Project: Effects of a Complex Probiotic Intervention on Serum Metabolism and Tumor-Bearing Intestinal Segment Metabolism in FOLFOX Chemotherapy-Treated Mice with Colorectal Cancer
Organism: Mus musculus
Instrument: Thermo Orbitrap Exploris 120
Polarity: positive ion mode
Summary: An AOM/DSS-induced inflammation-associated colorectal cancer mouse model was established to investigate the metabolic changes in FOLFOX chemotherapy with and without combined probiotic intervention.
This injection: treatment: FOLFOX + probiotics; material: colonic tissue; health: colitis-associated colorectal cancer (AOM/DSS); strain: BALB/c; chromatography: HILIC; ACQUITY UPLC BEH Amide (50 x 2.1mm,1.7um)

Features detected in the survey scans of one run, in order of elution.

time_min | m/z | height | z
3.24 | 229.155 | 3.9e5 | -
3.24 | 124.024 | 3.4e5 | -
3.24 | 152.070 | 3.1e5 | -
3.24 | 242.150 | 2.7e5 | -
3.26 | 320.163 | 1.1e6 | -
3.26 | 160.108 | 4.9e5 | -
3.26 | 99.092 | 4.7e5 | -
3.26 | 88.112 | 4.0e5 | -
3.26 | 206.152 | 2.7e5 | -
3.26 | 151.061 | 2.4e5 | -
3.27 | 160.901 | 3.3e6 | -
3.27 | 147.076 | 3.2e6 | 1
3.27 | 145.108 | 1.8e6 | 1
3.27 | 292.175 | 9.2e5 | -
3.27 | 258.145 | 6.8e5 | -
3.27 | 144.982 | 6.7e5 | -
3.27 | 215.139 | 5.7e5 | -
3.27 | 162.899 | 4.6e5 | -
3.27 | 84.081 | 4.1e5 | -
3.27 | 314.171 | 4.1e5 | -
3.27 | 282.839 | 4.0e5 | -
3.27 | 315.177 | 3.5e5 | -
3.27 | 114.055 | 2.9e5 | -
3.27 | 207.014 | 2.8e5 | -
3.27 | 182.081 | 2.6e5 | -
3.27 | 126.107 | 2.5e5 | -
3.28 | 110.027 | 3.1e6 | -
3.28 | 276.166 | 3.0e6 | 1
3.28 | 72.081 | 2.1e6 | 1
3.28 | 103.050 | 1.9e6 | -
3.28 | 162.112 | 1.9e6 | 1
3.28 | 288.203 | 1.9e6 | 1
3.28 | 128.070 | 1.8e6 | -
3.28 | 89.107 | 1.4e6 | -
3.28 | 182.092 | 1.3e6 | -
3.28 | 317.193 | 1.3e6 | 1
3.28 | 203.150 | 1.0e6 | -
3.28 | 78.956 | 9.9e5 | -
3.28 | 213.123 | 9.6e5 | 1
3.28 | 358.222 | 6.1e5 | 1
